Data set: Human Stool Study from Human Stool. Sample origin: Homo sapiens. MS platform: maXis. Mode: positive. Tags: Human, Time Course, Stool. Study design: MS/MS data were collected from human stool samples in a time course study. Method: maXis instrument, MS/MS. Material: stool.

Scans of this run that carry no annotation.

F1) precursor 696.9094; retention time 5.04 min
133.088 = 999 / 437.243 = 752 / 481.267 = 719 / 525.300 = 673 / 177.114 = 543 / 393.218 = 465 / 349.188 = 379 / 283.176 = 291 / 137.064 = 278 / 569.319 = 257 / 155.075 = 249 / 261.134 = 238 / 175.098 = 232 / 134.095 = 220 / 331.189 = 198 / 394.211 = 187 / 305.164 = 185 / 306.166 = 170 / 111.047 = 166 / 371.240 = 161 / 217.108 = 156 / 482.273 = 155

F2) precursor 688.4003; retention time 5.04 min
133.089 = 999 / 525.299 = 978 / 349.189 = 875 / 177.114 = 826 / 305.165 = 778 / 481.272 = 752 / 261.134 = 624 / 437.241 = 597 / 393.216 = 566 / 239.155 = 482 / 371.231 = 354 / 173.080 = 348 / 217.108 = 341 / 144.077 = 338 / 438.250 = 309 / 199.098 = 289 / 155.077 = 270 / 287.152 = 234 / 569.326 = 230 / 483.280 = 217 / 350.193 = 213 / 482.271 = 212

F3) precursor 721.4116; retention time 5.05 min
721.404 = 999 / 133.089 = 267 / 718.395 = 156 / 718.899 = 139 / 177.117 = 133 / 155.074 = 113 / 719.401 = 102 / 419.239 = 92 / 195.128 = 78 / 201.112 = 73 / 719.902 = 68 / 331.182 = 65 / 375.206 = 61 / 371.236 = 60 / 437.238 = 59 / 393.215 = 56 / 305.166 = 54 / 349.188 = 53 / 481.275 = 52 / 243.131 = 49 / 261.137 = 48 / 239.153 = 46

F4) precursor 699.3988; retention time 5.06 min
699.391 = 999 / 133.089 = 188 / 696.378 = 130 / 177.115 = 112 / 697.379 = 99 / 696.883 = 80 / 481.271 = 61 / 137.062 = 58 / 437.245 = 57 / 525.298 = 46 / 697.885 = 46 / 305.164 = 44 / 131.074 = 42 / 155.071 = 36 / 113.066 = 34 / 199.103 = 34 / 134.092 = 32 / 175.098 = 32 / 243.128 = 32 / 287.155 = 31 / 217.109 = 30 / 375.210 = 30

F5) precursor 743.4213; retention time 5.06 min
743.416 = 999 / 740.411 = 144 / 133.087 = 137 / 740.912 = 124 / 481.266 = 101 / 349.189 = 86 / 393.219 = 85 / 525.296 = 73 / 155.073 = 72 / 137.062 = 70 / 741.411 = 63 / 613.344 = 61 / 482.280 = 57 / 677.886 = 57 / 261.142 = 56 / 419.230 = 54 / 569.318 = 53 / 111.044 = 52 / 437.244 = 49 / 569.352 = 48 / 331.189 = 46 / 741.881 = 45

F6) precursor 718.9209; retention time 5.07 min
133.088 = 999 / 305.162 = 461 / 349.190 = 459 / 177.117 = 365 / 393.217 = 330 / 525.302 = 289 / 155.074 = 268 / 419.230 = 261 / 243.126 = 254 / 481.265 = 252 / 437.244 = 241 / 375.211 = 206 / 287.152 = 193 / 261.132 = 185 / 175.102 = 177 / 217.111 = 168 / 111.045 = 163 / 131.073 = 162 / 306.164 = 159 / 331.188 = 156 / 221.142 = 155 / 459.240 = 153

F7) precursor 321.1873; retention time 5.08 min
108.084 = 999 / 150.094 = 957 / 136.079 = 801 / 168.106 = 702 / 178.090 = 330 / 196.100 = 233 / 126.094 = 232 / 151.097 = 111 / 122.100 = 110 / 233.169 = 107 / 275.179 = 104 / 134.100 = 75 / 137.082 = 70 / 109.088 = 68 / 169.108 = 62 / 261.165 = 54 / 179.093 = 48 / 285.166 = 42 / 197.105 = 40 / 128.011 = 33 / 127.098 = 32 / 166.087 = 27

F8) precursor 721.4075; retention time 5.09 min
721.404 = 999 / 718.395 = 134 / 133.089 = 87 / 718.896 = 83 / 177.116 = 79 / 719.398 = 71 / 481.268 = 60 / 305.164 = 52 / 719.901 = 47 / 349.191 = 41 / 525.296 = 36 / 393.214 = 34 / 437.252 = 33 / 155.074 = 28 / 569.325 = 26 / 375.203 = 26 / 261.132 = 22 / 221.143 = 19 / 137.064 = 19 / 321.184 = 18 / 111.046 = 18 / 144.079 = 18

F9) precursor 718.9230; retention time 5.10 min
133.089 = 999 / 177.116 = 571 / 481.271 = 498 / 437.243 = 472 / 393.212 = 384 / 525.294 = 324 / 331.182 = 236 / 349.187 = 225 / 305.163 = 188 / 243.125 = 187 / 261.137 = 178 / 287.151 = 167 / 526.309 = 163 / 199.100 = 154 / 283.175 = 154 / 569.326 = 148 / 221.142 = 146 / 265.135 = 141 / 217.106 = 119 / 657.378 = 118 / 175.095 = 117 / 155.075 = 112

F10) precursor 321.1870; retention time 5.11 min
150.094 = 999 / 108.083 = 902 / 136.079 = 707 / 168.105 = 559 / 178.090 = 337 / 126.094 = 177 / 151.097 = 144 / 196.100 = 138 / 233.169 = 96 / 134.100 = 81 / 137.082 = 78 / 179.095 = 70 / 261.163 = 66 / 275.183 = 64 / 122.098 = 53 / 169.108 = 53 / 109.088 = 48 / 303.176 = 47 / 194.119 = 37 / 123.104 = 34 / 107.074 = 33 / 134.064 = 33

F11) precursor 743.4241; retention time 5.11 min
743.418 = 999 / 133.089 = 118 / 740.410 = 114 / 177.116 = 107 / 741.411 = 103 / 740.906 = 96 / 261.134 = 57 / 349.188 = 51 / 217.109 = 43 / 741.919 = 39 / 305.164 = 37 / 525.297 = 35 / 437.240 = 32 / 199.105 = 30 / 243.129 = 30 / 481.266 = 29 / 393.216 = 29 / 155.073 = 25 / 131.073 = 24 / 221.143 = 23 / 287.154 = 21 / 463.262 = 21

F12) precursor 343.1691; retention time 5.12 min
343.167 = 999 / 315.163 = 479 / 326.126 = 455 / 175.077 = 447 / 273.129 = 443 / 282.131 = 394 / 169.084 = 378 / 136.076 = 337 / 225.839 = 333 / 254.126 = 333 / 125.034 = 317 / 157.104 = 317 / 231.130 = 317 / 117.059 = 309 / 215.103 = 309 / 223.048 = 309 / 167.093 = 296 / 105.075 = 292 / 195.021 = 292 / 271.031 = 292 / 154.039 = 288 / 201.057 = 288

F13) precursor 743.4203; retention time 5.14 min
743.417 = 999 / 740.407 = 132 / 133.089 = 120 / 740.913 = 107 / 481.269 = 68 / 437.246 = 62 / 741.406 = 56 / 569.326 = 50 / 177.116 = 48 / 287.152 = 46 / 261.133 = 45 / 393.215 = 44 / 305.161 = 36 / 525.301 = 31 / 221.144 = 27 / 349.186 = 24 / 613.358 = 23 / 155.073 = 23 / 137.064 = 22 / 199.103 = 21 / 173.086 = 21 / 178.120 = 21

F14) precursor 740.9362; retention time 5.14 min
133.089 = 999 / 177.115 = 693 / 525.293 = 574 / 349.191 = 466 / 437.246 = 465 / 481.270 = 463 / 305.162 = 329 / 155.072 = 320 / 261.136 = 291 / 137.061 = 268 / 375.201 = 225 / 331.176 = 220 / 613.356 = 218 / 131.073 = 216 / 482.273 = 216 / 569.326 = 193 / 327.210 = 168 / 483.287 = 156 / 151.102 = 154 / 199.097 = 152 / 287.154 = 151 / 393.218 = 151

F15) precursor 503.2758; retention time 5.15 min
481.267 = 999 / 393.217 = 929 / 277.100 = 830 / 233.075 = 784 / 437.246 = 717 / 133.087 = 663 / 503.270 = 626 / 261.141 = 500 / 501.610 = 473 / 177.053 = 381 / 305.161 = 379 / 287.150 = 373 / 349.186 = 354 / 415.194 = 354 / 501.274 = 352 / 482.269 = 346 / 137.062 = 328 / 251.085 = 322 / 195.066 = 301 / 210.112 = 301 / 189.045 = 295 / 202.138 = 293

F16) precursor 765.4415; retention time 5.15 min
765.432 = 999 / 133.088 = 181 / 762.423 = 113 / 177.114 = 93 / 762.926 = 59 / 763.424 = 58 / 305.161 = 38 / 239.153 = 38 / 155.071 = 34 / 349.188 = 32 / 481.261 = 31 / 393.212 = 31 / 437.239 = 30 / 763.926 = 29 / 371.225 = 28 / 525.290 = 25 / 482.279 = 23 / 199.093 = 23 / 327.144 = 22 / 479.255 = 22 / 221.140 = 21 / 175.100 = 21

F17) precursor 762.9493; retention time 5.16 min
133.089 = 999 / 481.272 = 932 / 349.190 = 666 / 393.217 = 659 / 177.114 = 611 / 305.162 = 569 / 111.046 = 524 / 569.326 = 519 / 437.240 = 381 / 244.131 = 370 / 525.298 = 353 / 113.065 = 310 / 419.238 = 303 / 376.203 = 295 / 371.237 = 269 / 613.339 = 269 / 239.151 = 263 / 482.273 = 248 / 199.103 = 244 / 155.073 = 241 / 221.141 = 238 / 394.226 = 232

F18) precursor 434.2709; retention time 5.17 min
263.180 = 999 / 434.271 = 985 / 309.184 = 889 / 194.108 = 807 / 168.104 = 526 / 291.175 = 384 / 310.188 = 273 / 195.112 = 258 / 150.097 = 202 / 180.105 = 195 / 264.182 = 156 / 193.100 = 147 / 166.090 = 132 / 265.193 = 127 / 432.335 = 122 / 416.265 = 120 / 126.094 = 117 / 249.170 = 113 / 388.268 = 112 / 308.179 = 110 / 303.173 = 104 / 108.084 = 102

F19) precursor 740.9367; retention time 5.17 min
133.089 = 999 / 177.115 = 541 / 481.270 = 349 / 199.101 = 304 / 525.299 = 292 / 331.183 = 287 / 155.072 = 271 / 111.046 = 264 / 393.216 = 249 / 437.243 = 235 / 371.233 = 225 / 569.327 = 223 / 99.044 = 201 / 137.061 = 201 / 239.153 = 200 / 349.188 = 195 / 261.139 = 186 / 175.102 = 180 / 657.360 = 179 / 157.087 = 176 / 243.127 = 173 / 305.160 = 163

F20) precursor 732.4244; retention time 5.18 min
133.087 = 999 / 244.132 = 516 / 177.113 = 466 / 481.271 = 460 / 393.214 = 391 / 305.157 = 327 / 374.248 = 286 / 525.296 = 278 / 175.098 = 250 / 437.239 = 243 / 349.190 = 215 / 173.079 = 199 / 199.189 = 194 / 136.078 = 179 / 394.218 = 176 / 261.163 = 173 / 151.093 = 168 / 438.238 = 166 / 569.320 = 165 / 131.073 = 157 / 229.171 = 157 / 419.239 = 156

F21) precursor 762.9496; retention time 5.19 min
133.088 = 999 / 177.116 = 501 / 481.267 = 470 / 437.243 = 367 / 349.189 = 341 / 525.300 = 305 / 569.319 = 240 / 331.181 = 235 / 393.218 = 230 / 155.073 = 228 / 305.159 = 187 / 144.079 = 183 / 221.140 = 175 / 244.132 = 158 / 135.081 = 152 / 173.085 = 151 / 243.124 = 147 / 195.126 = 145 / 287.154 = 143 / 261.134 = 140 / 175.100 = 120 / 394.219 = 115

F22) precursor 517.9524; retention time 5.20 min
393.217 = 999 / 196.109 = 961 / 481.269 = 952 / 516.275 = 779 / 133.090 = 770 / 233.073 = 721 / 517.948 = 714 / 437.240 = 574 / 178.098 = 546 / 166.091 = 481 / 177.114 = 476 / 144.082 = 460 / 305.164 = 439 / 482.275 = 430 / 217.110 = 406 / 111.046 = 397 / 120.084 = 348 / 515.940 = 322 / 306.158 = 315 / 261.133 = 299 / 95.054 = 294 / 349.189 = 292

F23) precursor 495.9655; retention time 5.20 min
475.370 = 999 / 133.089 = 357 / 476.372 = 218 / 184.073 = 182 / 177.115 = 151 / 120.084 = 140 / 126.093 = 135 / 151.102 = 114 / 219.110 = 111 / 437.247 = 107 / 99.047 = 106 / 481.271 = 105 / 271.122 = 103 / 137.060 = 101 / 474.358 = 100 / 359.125 = 99 / 134.094 = 95 / 318.253 = 94 / 393.221 = 94 / 493.273 = 94 / 182.078 = 91 / 300.249 = 88

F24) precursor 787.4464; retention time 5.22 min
787.441 = 999 / 133.088 = 134 / 784.935 = 132 / 784.436 = 104 / 177.113 = 104 / 481.271 = 87 / 525.291 = 83 / 437.242 = 74 / 785.440 = 70 / 393.213 = 68 / 569.323 = 58 / 349.188 = 53 / 785.941 = 53 / 331.185 = 48 / 155.071 = 44 / 283.175 = 42 / 166.087 = 40 / 287.154 = 40 / 305.166 = 40 / 482.265 = 38 / 131.072 = 37 / 243.129 = 37

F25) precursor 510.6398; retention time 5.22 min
133.088 = 999 / 137.062 = 525 / 99.048 = 432 / 102.070 = 355 / 481.276 = 335 / 437.241 = 280 / 233.106 = 266 / 393.210 = 256 / 111.047 = 248 / 331.182 = 238 / 125.067 = 234 / 463.267 = 234 / 157.090 = 230 / 306.172 = 228 / 211.144 = 226 / 489.263 = 216 / 177.116 = 214 / 305.161 = 204 / 415.338 = 202 / 277.095 = 196 / 449.159 = 196 / 239.156 = 194

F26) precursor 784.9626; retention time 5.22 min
133.088 = 999 / 305.165 = 493 / 177.116 = 445 / 481.269 = 436 / 569.325 = 395 / 155.074 = 394 / 393.217 = 390 / 437.238 = 355 / 525.298 = 312 / 113.060 = 283 / 287.154 = 250 / 419.229 = 235 / 613.349 = 231 / 657.377 = 226 / 244.124 = 222 / 482.289 = 219 / 137.062 = 217 / 175.102 = 211 / 570.316 = 205 / 261.135 = 203 / 221.141 = 201 / 195.127 = 198

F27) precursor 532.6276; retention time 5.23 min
530.622 = 999 / 481.269 = 600 / 305.163 = 545 / 532.634 = 509 / 525.293 = 487 / 530.954 = 485 / 133.088 = 466 / 349.190 = 463 / 437.242 = 430 / 393.212 = 340 / 164.073 = 279 / 277.097 = 254 / 233.072 = 224 / 144.082 = 220 / 261.129 = 217 / 453.217 = 202 / 482.275 = 196 / 375.170 = 193 / 177.115 = 185 / 249.044 = 184 / 526.297 = 181 / 140.079 = 176

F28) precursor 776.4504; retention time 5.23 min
133.090 = 999 / 177.114 = 768 / 613.347 = 533 / 569.317 = 532 / 481.268 = 485 / 393.211 = 479 / 155.071 = 368 / 305.160 = 328 / 525.297 = 318 / 349.187 = 304 / 375.198 = 280 / 437.240 = 271 / 134.091 = 257 / 217.106 = 255 / 635.333 = 246 / 99.049 = 215 / 243.119 = 212 / 419.236 = 210 / 344.215 = 202 / 508.289 = 202 / 210.121 = 201 / 438.255 = 198

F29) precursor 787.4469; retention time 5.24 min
787.440 = 999 / 133.088 = 398 / 177.117 = 142 / 784.435 = 137 / 525.297 = 112 / 349.189 = 90 / 437.241 = 89 / 784.941 = 85 / 175.099 = 82 / 261.133 = 68 / 785.430 = 63 / 331.180 = 61 / 221.142 = 59 / 482.269 = 56 / 419.231 = 53 / 111.046 = 48 / 155.072 = 47 / 569.322 = 46 / 481.272 = 46 / 159.094 = 44 / 287.154 = 43 / 620.216 = 42

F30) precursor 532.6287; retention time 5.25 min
481.268 = 999 / 349.187 = 853 / 525.295 = 778 / 437.240 = 743 / 133.088 = 691 / 177.115 = 586 / 261.131 = 551 / 393.216 = 542 / 144.081 = 402 / 530.616 = 391 / 305.160 = 385 / 199.101 = 337 / 530.949 = 332 / 233.080 = 304 / 259.123 = 286 / 482.263 = 271 / 270.115 = 256 / 113.059 = 243 / 366.230 = 240 / 180.114 = 238 / 168.102 = 234 / 523.273 = 232

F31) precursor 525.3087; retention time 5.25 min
133.088 = 999 / 393.209 = 655 / 111.048 = 625 / 177.114 = 541 / 481.272 = 524 / 437.245 = 511 / 155.075 = 494 / 137.060 = 466 / 99.048 = 391 / 195.127 = 361 / 213.168 = 353 / 185.164 = 336 / 120.083 = 321 / 349.195 = 285 / 221.150 = 255 / 279.133 = 252 / 327.208 = 250 / 113.069 = 246 / 289.157 = 240 / 233.067 = 235 / 261.136 = 233 / 408.156 = 233

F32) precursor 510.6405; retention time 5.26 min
133.091 = 999 / 177.115 = 437 / 158.100 = 371 / 144.079 = 328 / 165.058 = 319 / 214.094 = 276 / 304.137 = 265 / 286.125 = 259 / 136.078 = 251 / 305.112 = 234 / 424.210 = 230 / 232.118 = 226 / 189.073 = 222 / 137.062 = 220 / 288.152 = 220 / 107.062 = 218 / 201.121 = 218 / 231.116 = 216 / 349.182 = 209 / 239.141 = 205 / 393.207 = 203 / 113.063 = 199

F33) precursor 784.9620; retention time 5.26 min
177.115 = 999 / 133.089 = 973 / 155.073 = 648 / 525.294 = 448 / 437.243 = 368 / 481.261 = 368 / 415.268 = 360 / 569.319 = 346 / 393.215 = 292 / 349.187 = 275 / 134.090 = 264 / 144.077 = 250 / 261.133 = 245 / 305.163 = 226 / 349.210 = 219 / 613.344 = 215 / 321.223 = 214 / 111.047 = 212 / 265.166 = 209 / 327.211 = 200 / 353.215 = 200 / 175.097 = 196

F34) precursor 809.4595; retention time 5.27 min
809.459 = 999 / 133.088 = 164 / 806.949 = 129 / 177.115 = 121 / 806.444 = 111 / 569.323 = 83 / 807.442 = 79 / 525.298 = 70 / 393.215 = 67 / 155.075 = 63 / 166.090 = 52 / 131.074 = 52 / 349.191 = 50 / 199.098 = 45 / 481.271 = 45 / 463.252 = 41 / 287.153 = 41 / 221.139 = 38 / 111.045 = 36 / 217.148 = 35 / 232.101 = 35 / 657.373 = 34

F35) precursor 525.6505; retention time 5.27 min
133.089 = 999 / 177.114 = 609 / 180.105 = 326 / 213.167 = 280 / 178.116 = 265 / 481.269 = 250 / 437.240 = 241 / 111.050 = 234 / 255.108 = 215 / 109.067 = 212 / 283.178 = 210 / 201.063 = 202 / 239.146 = 200 / 415.208 = 197 / 287.154 = 190 / 120.083 = 188 / 193.160 = 188 / 255.150 = 184 / 445.187 = 182 / 463.263 = 180 / 146.094 = 177 / 157.085 = 177

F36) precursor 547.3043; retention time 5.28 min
547.302 = 999 / 349.186 = 852 / 437.243 = 706 / 393.216 = 691 / 525.295 = 543 / 133.089 = 442 / 177.113 = 419 / 481.272 = 415 / 482.269 = 386 / 305.157 = 384 / 155.069 = 378 / 545.296 = 372 / 95.053 = 301 / 261.137 = 291 / 217.108 = 275 / 545.629 = 260 / 130.070 = 256 / 463.263 = 256 / 253.169 = 248 / 360.173 = 248 / 243.130 = 229 / 233.135 = 227

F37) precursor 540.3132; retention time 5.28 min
133.087 = 999 / 481.267 = 520 / 525.295 = 505 / 177.115 = 500 / 111.046 = 455 / 201.111 = 360 / 137.060 = 345 / 393.217 = 308 / 210.123 = 304 / 233.077 = 284 / 102.076 = 271 / 261.131 = 262 / 392.125 = 258 / 144.081 = 230 / 195.122 = 221 / 437.245 = 217 / 305.170 = 216 / 155.105 = 214 / 225.096 = 210 / 155.068 = 208 / 175.093 = 208 / 302.173 = 206

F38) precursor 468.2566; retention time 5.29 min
468.258 = 999 / 343.168 = 987 / 297.165 = 421 / 168.103 = 408 / 325.157 = 350 / 194.109 = 337 / 108.081 = 259 / 422.252 = 250 / 344.175 = 241 / 180.107 = 211 / 303.171 = 191 / 120.081 = 185 / 233.147 = 185 / 134.095 = 174 / 107.093 = 170 / 126.095 = 158 / 167.099 = 156 / 185.131 = 156 / 219.132 = 155 / 139.119 = 150 / 273.083 = 147 / 177.056 = 146

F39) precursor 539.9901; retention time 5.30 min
133.088 = 999 / 177.114 = 746 / 525.292 = 639 / 111.047 = 431 / 131.074 = 364 / 437.245 = 364 / 137.062 = 353 / 481.262 = 353 / 520.206 = 316 / 251.087 = 297 / 393.223 = 262 / 155.074 = 260 / 219.112 = 252 / 212.099 = 249 / 239.151 = 247 / 308.167 = 240 / 287.154 = 236 / 155.096 = 234 / 217.106 = 234 / 163.087 = 227 / 199.098 = 221 / 180.107 = 219

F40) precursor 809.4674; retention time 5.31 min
809.463 = 999 / 133.088 = 799 / 177.115 = 312 / 155.074 = 195 / 481.273 = 193 / 173.087 = 182 / 175.098 = 154 / 221.140 = 139 / 283.176 = 136 / 525.298 = 134 / 131.072 = 113 / 99.047 = 111 / 157.084 = 104 / 534.145 = 100 / 239.157 = 98 / 111.047 = 97 / 201.122 = 96 / 243.117 = 95 / 526.300 = 94 / 806.442 = 94 / 522.354 = 92 / 296.194 = 91

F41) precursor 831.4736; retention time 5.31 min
831.471 = 999 / 828.961 = 191 / 177.118 = 169 / 828.464 = 145 / 569.325 = 112 / 133.088 = 100 / 525.298 = 82 / 175.101 = 74 / 393.213 = 72 / 437.244 = 69 / 481.265 = 69 / 131.070 = 65 / 155.069 = 63 / 829.461 = 62 / 305.163 = 58 / 657.364 = 58 / 197.138 = 53 / 173.086 = 50 / 349.187 = 49 / 350.204 = 48 / 226.173 = 46 / 747.005 = 45

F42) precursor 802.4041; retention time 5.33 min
529.289 = 999 / 284.144 = 663 / 412.204 = 538 / 530.291 = 419 / 256.148 = 403 / 228.136 = 307 / 246.149 = 275 / 274.125 = 252 / 229.124 = 231 / 371.178 = 200 / 802.399 = 183 / 315.149 = 162 / 285.148 = 148 / 257.150 = 132 / 125.075 = 121 / 159.094 = 112 / 275.127 = 110 / 130.068 = 103 / 557.254 = 97 / 283.143 = 96 / 413.205 = 95 / 183.112 = 90

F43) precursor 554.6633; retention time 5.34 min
133.089 = 999 / 177.116 = 750 / 137.063 = 567 / 113.063 = 497 / 155.071 = 477 / 525.298 = 455 / 175.100 = 435 / 91.050 = 388 / 131.069 = 381 / 283.186 = 379 / 120.085 = 367 / 349.186 = 302 / 481.262 = 300 / 375.212 = 296 / 117.072 = 282 / 102.069 = 278 / 146.092 = 278 / 95.050 = 271 / 155.102 = 267 / 437.254 = 260 / 393.225 = 253 / 391.192 = 244

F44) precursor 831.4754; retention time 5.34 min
831.476 = 999 / 133.088 = 405 / 828.459 = 177 / 177.115 = 140 / 828.973 = 126 / 137.062 = 125 / 175.101 = 115 / 829.480 = 110 / 131.073 = 99 / 482.267 = 99 / 437.241 = 94 / 120.086 = 92 / 389.180 = 91 / 313.181 = 89 / 155.072 = 88 / 375.208 = 82 / 169.088 = 79 / 265.178 = 77 / 617.301 = 75 / 504.221 = 74 / 551.320 = 74 / 481.274 = 73

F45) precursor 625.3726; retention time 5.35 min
468.259 = 999 / 593.345 = 644 / 344.179 = 420 / 469.262 = 334 / 594.347 = 307 / 343.172 = 164 / 301.160 = 150 / 345.182 = 105 / 329.155 = 82 / 470.265 = 77 / 595.351 = 64 / 302.162 = 43 / 289.160 = 39 / 467.249 = 36 / 466.242 = 29 / 625.370 = 23 / 126.095 = 23 / 622.042 = 21

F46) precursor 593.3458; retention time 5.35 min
344.179 = 999 / 343.172 = 599 / 593.345 = 393 / 468.258 = 244 / 345.182 = 207 / 469.265 = 206 / 470.266 = 84 / 346.187 = 45 / 285.165 = 32 / 591.323 = 30 / 271.151 = 20

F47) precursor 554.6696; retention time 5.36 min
133.089 = 999 / 155.073 = 626 / 177.116 = 432 / 159.104 = 386 / 331.185 = 353 / 525.292 = 345 / 437.237 = 312 / 533.289 = 305 / 239.147 = 301 / 136.077 = 290 / 113.065 = 288 / 305.167 = 268 / 449.743 = 268 / 230.121 = 261 / 277.099 = 261 / 137.066 = 252 / 299.137 = 250 / 151.102 = 241 / 257.079 = 241 / 187.150 = 233 / 283.181 = 233 / 225.103 = 230

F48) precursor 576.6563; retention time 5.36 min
569.323 = 999 / 481.270 = 909 / 133.089 = 899 / 261.134 = 880 / 576.654 = 799 / 120.083 = 763 / 525.302 = 744 / 574.986 = 631 / 574.643 = 563 / 177.114 = 553 / 180.102 = 521 / 393.215 = 521 / 437.241 = 521 / 305.163 = 514 / 156.081 = 508 / 574.373 = 488 / 438.249 = 424 / 121.069 = 407 / 166.087 = 398 / 479.259 = 388 / 144.076 = 375 / 171.074 = 346

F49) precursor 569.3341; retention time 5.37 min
133.089 = 999 / 177.115 = 673 / 481.276 = 300 / 525.294 = 297 / 227.183 = 279 / 155.070 = 265 / 567.386 = 244 / 305.161 = 236 / 437.247 = 234 / 134.098 = 230 / 137.060 = 225 / 89.061 = 224 / 349.194 = 190 / 393.217 = 188 / 120.088 = 182 / 111.049 = 178 / 110.072 = 172 / 243.124 = 155 / 261.133 = 153 / 326.160 = 152 / 217.105 = 149 / 170.099 = 147

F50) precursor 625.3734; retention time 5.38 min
468.260 = 999 / 593.346 = 717 / 344.180 = 472 / 469.262 = 376 / 594.350 = 285 / 343.172 = 168 / 301.162 = 154 / 345.182 = 86 / 329.156 = 83 / 470.266 = 69 / 595.351 = 58 / 180.105 = 40 / 289.159 = 34 / 302.164 = 31 / 450.249 = 22 / 330.162 = 21

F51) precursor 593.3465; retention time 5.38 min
470.275 = 999 / 344.180 = 845 / 345.187 = 703 / 343.172 = 606 / 593.345 = 257 / 471.277 = 214 / 469.265 = 173 / 468.259 = 167 / 346.190 = 129 / 591.330 = 58 / 166.089 = 54 / 180.105 = 46 / 126.095 = 39 / 472.279 = 31 / 285.167 = 31 / 271.150 = 22 / 591.669 = 21

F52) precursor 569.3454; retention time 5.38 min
133.089 = 999 / 177.115 = 481 / 481.268 = 387 / 437.250 = 290 / 132.106 = 266 / 393.225 = 264 / 525.296 = 262 / 157.089 = 259 / 221.115 = 250 / 91.050 = 232 / 99.045 = 230 / 229.120 = 221 / 349.191 = 219 / 567.380 = 214 / 111.048 = 208 / 131.071 = 208 / 201.129 = 205 / 283.130 = 205 / 305.156 = 195 / 155.075 = 194 / 175.102 = 192 / 199.188 = 192

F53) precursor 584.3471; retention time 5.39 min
133.089 = 999 / 343.172 = 708 / 437.248 = 703 / 177.116 = 645 / 525.298 = 579 / 481.272 = 480 / 91.051 = 391 / 173.131 = 391 / 375.205 = 383 / 526.305 = 378 / 173.086 = 367 / 229.158 = 349 / 569.325 = 346 / 195.124 = 336 / 245.134 = 312 / 291.153 = 312 / 305.162 = 312 / 134.093 = 310 / 127.098 = 307 / 465.236 = 304 / 393.219 = 299 / 150.057 = 289

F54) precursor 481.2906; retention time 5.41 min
315.239 = 999 / 309.191 = 894 / 375.261 = 872 / 187.153 = 836 / 233.158 = 736 / 245.157 = 694 / 171.120 = 623 / 145.106 = 619 / 369.215 = 608 / 385.243 = 599 / 243.143 = 581 / 327.203 = 558 / 161.135 = 497 / 259.174 = 497 / 345.217 = 495 / 197.135 = 492 / 357.251 = 485 / 227.147 = 480 / 297.228 = 466 / 273.189 = 463 / 203.146 = 440 / 367.235 = 440

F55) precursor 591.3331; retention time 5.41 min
470.277 = 999 / 345.190 = 599 / 344.181 = 187 / 343.173 = 104 / 166.091 = 41 / 468.260 = 35 / 469.265 = 31 / 126.095 = 21

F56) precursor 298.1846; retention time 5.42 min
285.167 = 999 / 166.090 = 702 / 225.144 = 594 / 213.143 = 374 / 126.095 = 338 / 212.137 = 337 / 180.107 = 335 / 178.090 = 320 / 152.074 = 300 / 272.157 = 293 / 271.149 = 287 / 124.079 = 275 / 286.170 = 275 / 211.127 = 230 / 198.118 = 223 / 226.153 = 211 / 270.142 = 183 / 148.078 = 162 / 167.091 = 148 / 134.101 = 129 / 122.100 = 114 / 160.078 = 111

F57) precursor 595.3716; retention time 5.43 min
470.280 = 999 / 595.367 = 729 / 345.192 = 727 / 471.281 = 577 / 346.194 = 248 / 166.091 = 98 / 472.283 = 77 / 344.182 = 74 / 126.096 = 52 / 180.107 = 46 / 303.178 = 32 / 347.195 = 30

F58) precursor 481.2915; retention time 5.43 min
243.143 = 999 / 315.237 = 988 / 357.252 = 758 / 233.159 = 746 / 385.246 = 702 / 187.152 = 689 / 267.179 = 661 / 309.191 = 654 / 161.136 = 651 / 375.262 = 651 / 173.136 = 641 / 159.119 = 621 / 369.213 = 609 / 327.203 = 601 / 339.241 = 574 / 227.149 = 557 / 223.156 = 551 / 325.222 = 551 / 445.267 = 543 / 137.099 = 525 / 297.226 = 508 / 303.165 = 494

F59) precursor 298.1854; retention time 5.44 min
285.166 = 999 / 166.090 = 775 / 126.095 = 562 / 212.135 = 537 / 213.143 = 517 / 211.127 = 445 / 124.080 = 411 / 286.171 = 398 / 271.153 = 396 / 225.145 = 368 / 226.150 = 368 / 272.158 = 357 / 152.075 = 356 / 134.100 = 336 / 180.107 = 314 / 178.092 = 265 / 148.078 = 243 / 227.158 = 234 / 160.079 = 232 / 198.120 = 230 / 270.143 = 229 / 199.126 = 175

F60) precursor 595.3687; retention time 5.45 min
470.279 = 999 / 345.191 = 652 / 595.366 = 528 / 471.281 = 286 / 346.193 = 173 / 166.091 = 68 / 344.181 = 56 / 472.283 = 52 / 180.107 = 36 / 126.095 = 34 / 303.177 = 23 / 347.195 = 22

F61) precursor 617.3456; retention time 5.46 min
617.344 = 999 / 492.257 = 673 / 202.088 = 659 / 327.177 = 352 / 148.077 = 312 / 493.263 = 255 / 190.087 = 231 / 315.175 = 167 / 367.170 = 159 / 349.189 = 141 / 281.164 = 101 / 316.171 = 101 / 569.330 = 95 / 368.178 = 92 / 293.072 = 86 / 203.090 = 84 / 393.203 = 84 / 191.096 = 81 / 525.296 = 78 / 423.219 = 77 / 448.272 = 77 / 437.234 = 75

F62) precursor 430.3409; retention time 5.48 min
430.340 = 999 / 128.074 = 297 / 161.136 = 164 / 255.218 = 89 / 273.225 = 76 / 199.146 = 76 / 100.078 = 74 / 136.080 = 64 / 133.104 = 58 / 129.076 = 51 / 271.159 = 48 / 110.065 = 47 / 158.119 = 46 / 118.092 = 44 / 289.217 = 44 / 383.132 = 44 / 155.114 = 41 / 263.131 = 40 / 266.119 = 39 / 412.332 = 38 / 304.167 = 38 / 156.103 = 36

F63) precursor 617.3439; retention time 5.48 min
202.087 = 999 / 492.256 = 982 / 617.344 = 878 / 315.172 = 767 / 367.170 = 620 / 148.077 = 433 / 493.256 = 338 / 190.089 = 305 / 133.088 = 204 / 281.168 = 203 / 305.165 = 193 / 328.176 = 186 / 335.157 = 182 / 437.248 = 179 / 299.101 = 177 / 156.087 = 173 / 316.180 = 162 / 191.091 = 158 / 525.302 = 156 / 325.161 = 155 / 203.090 = 148 / 120.084 = 147
